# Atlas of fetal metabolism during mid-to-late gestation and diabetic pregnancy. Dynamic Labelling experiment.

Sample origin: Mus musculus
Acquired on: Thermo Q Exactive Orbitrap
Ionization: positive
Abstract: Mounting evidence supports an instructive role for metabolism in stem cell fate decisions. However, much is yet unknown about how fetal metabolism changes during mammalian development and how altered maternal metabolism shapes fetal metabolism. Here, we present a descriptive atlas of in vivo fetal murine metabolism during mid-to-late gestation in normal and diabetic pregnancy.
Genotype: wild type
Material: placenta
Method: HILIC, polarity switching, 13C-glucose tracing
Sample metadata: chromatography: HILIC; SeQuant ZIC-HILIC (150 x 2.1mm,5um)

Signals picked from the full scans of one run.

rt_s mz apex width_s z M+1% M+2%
1541 258.1525 2.8e3 40 - - -
1541 178.9860 2.7e3 57 - - -
1545 242.2836 3.8e3 43 - - -
1545 132.0654 3.5e3 17 - - -
1545 88.0220 3.1e3 27 - - -
1545 344.2269 2.8e3 50 - - -
1545 276.1872 2.7e3 53 - - -
1548 157.1221 3.5e3 123 - - -
1551 95.0859 1.0e5 23 - - -
1551 90.0917 5.2e4 20 - - -
1551 212.0809 7.9e3 50 - - -
1551 112.1200 7.8e3 53 - - -
1551 228.2681 4.4e3 17 - - -
1551 212.1272 3.3e3 46 - - -
1551 318.1690 3.3e3 140 - - -
1551 388.2103 3.0e3 63 - - -
1551 211.0963 2.7e3 33 - - -
1555 426.8829 3.6e3 113 - - -
1555 193.1223 2.9e3 20 - - -
1555 278.2016 2.9e3 33 - - -
1558 91.0547 2.2e4 37 - - -
1558 154.0530 3.5e3 47 - - -
1558 214.9836 3.2e3 60 - - -
1558 197.1170 3.0e3 137 - - -
1558 251.2000 2.9e3 40 - - -
1558 115.0868 2.6e3 30 - - -
1561 253.1541 3.0e3 33 - - -
1561 253.2156 2.5e3 47 - - -
1565 90.0918 5.3e4 17 - - -
1565 392.2865 3.3e3 80 - - -
1565 134.0712 3.2e3 66 - - -
1565 130.0651 2.9e3 66 - - -
1565 227.0909 2.4e3 17 - - -
1568 270.1329 3.4e3 46 - - -
1568 206.0666 3.4e3 183 - - -
1568 214.2527 3.2e3 63 - - -
1568 221.1362 2.7e3 30 - - -
1571 95.0859 9.5e4 13 - - -
1571 95.0607 8.1e4 113 - - -
1571 429.0588 3.2e4 40 1 29 72
1571 98.0716 4.2e3 123 - - -
1571 513.9437 2.9e3 43 - - -
1571 217.1584 2.8e3 20 - - -
1571 184.0967 2.5e3 57 - - -
1571 199.1074 2.5e3 40 - - -
1575 257.1640 4.2e3 43 - - -
1575 150.1123 3.5e3 143 - - -
1575 88.0398 3.4e3 123 - - -
1575 259.1687 3.4e3 83 - - -
1575 255.2309 3.1e3 23 - - -
1575 99.0808 2.7e3 23 - - -
1575 194.1286 2.7e3 20 - - -
1575 252.9967 2.6e3 27 - - -
1575 200.1838 2.6e3 30 - - -
1578 299.2574 3.7e3 167 - - -
1578 504.8600 3.4e3 63 - - -
1578 112.0952 2.6e3 87 - - -
1581 158.1901 8.1e3 36 - - -
1581 195.1127 3.1e3 147 - - -
1581 129.0910 2.7e3 37 - - -
1585 174.1850 6.0e3 40 - - -
1585 244.1903 3.5e3 213 - - -
1585 318.9381 3.3e3 73 - - -
1585 438.1777 3.0e3 33 - - -
1585 194.9970 2.4e3 27 - - -
1588 482.4038 3.5e3 63 - - -
1588 409.2129 3.4e3 43 - - -
1588 222.1482 2.9e3 60 - - -
1588 281.2467 2.4e3 33 - - -
1591 186.2214 9.6e4 130 1 13 -
1591 112.1084 4.5e4 200 - - -
1591 126.0662 3.3e3 80 - - -
1591 253.1083 3.1e3 33 - - -
1591 235.0747 2.2e3 60 - - -
1594 95.0859 1.1e5 20 - - -
1594 179.1064 3.0e3 30 - - -
1594 141.0657 2.2e3 20 - - -
1598 170.0810 3.4e3 76 - - -
1598 224.1275 3.2e3 50 - - -
1598 165.1273 2.4e3 33 - - -
1601 309.1799 3.7e3 163 - - -
1601 150.0912 3.7e3 57 - - -
1601 88.0220 3.5e3 33 - - -
1601 277.1065 3.5e3 27 - - -
1601 81.0259 3.4e3 77 - - -
1601 188.1282 3.1e3 27 - - -
1601 278.9021 2.5e3 43 - - -
1605 258.1526 3.2e3 57 - - -
1605 294.1329 2.8e3 23 - - -
1605 121.0649 2.4e3 33 - - -
1608 176.1068 4.0e3 160 - - -
1608 526.4298 2.9e3 30 - - -
1608 279.1005 2.8e3 20 - - -
1611 90.0918 6.2e4 43 - - -
1611 112.1203 7.2e3 70 - - -
1611 250.9995 5.0e3 266 - - -
1611 155.1176 3.5e3 80 - - -
1611 141.1384 3.3e3 47 - - -
1614 299.2574 3.5e3 33 - - -
1614 409.2131 3.3e3 20 - - -
1618 212.1115 4.5e3 80 - - -
1618 96.0448 3.4e3 100 - - -
1618 184.0967 2.6e3 23 - - -
1621 95.0859 1.1e5 37 - - -
1621 141.1133 1.9e4 103 - - -
1621 126.1025 3.6e3 160 - - -
1621 137.0708 3.6e3 96 - - -
1621 284.1679 3.3e3 46 - - -
1621 223.1688 3.2e3 33 - - -
1621 166.1225 2.8e3 27 - - -
1621 438.1779 2.7e3 20 - - -
1624 95.0608 7.9e4 50 - - -
1624 181.0857 3.5e3 43 - - -
1624 251.2001 3.4e3 23 - - -
1624 289.1388 2.9e3 30 - - -
1624 193.1222 2.6e3 43 - - -
1628 348.9055 3.7e3 163 - - -
1628 334.1110 3.6e3 37 - - -
1628 181.1584 2.7e3 23 - - -
1631 212.0778 3.9e3 33 - - -
1631 214.1068 3.0e3 46 - - -
1631 224.1276 2.9e3 20 - - -
1631 169.0720 2.2e3 30 - - -
1631 369.3827 2.1e3 27 - - -
1634 144.9820 5.7e4 87 - - -
1634 328.2013 4.1e3 80 - - -
1634 128.1433 3.0e3 33 - - -
1634 233.1893 2.6e3 27 - - -
1634 166.1074 2.5e3 23 - - -
1638 426.8830 3.8e3 50 - - -
1638 197.1169 3.0e3 57 - - -
1638 211.1076 2.7e3 40 - - -
1641 101.0713 3.9e3 213 - - -
1641 388.2103 3.5e3 103 - - -
1641 279.1007 3.1e3 33 - - -
1641 284.1486 2.7e3 37 - - -
1644 131.1623 9.8e4 40 - - -
1644 168.1129 2.7e3 23 - - -
1651 112.0761 1.2e4 60 - - -
1651 154.0530 3.1e3 40 - - -
1654 88.0761 8.6e4 43 - - -
1654 130.1536 9.8e3 17 - - -
1654 148.1119 4.1e3 150 - - -
1654 143.0702 3.2e3 27 - - -
1654 222.1483 3.0e3 27 - - -
1658 235.1800 3.5e3 40 - - -
1661 227.2476 4.6e3 30 - - -
1661 130.0321 4.0e3 37 - - -
1661 263.1747 2.5e3 20 - - -
1665 95.0859 1.1e5 40 - - -
1665 90.0918 6.9e4 53 - - -
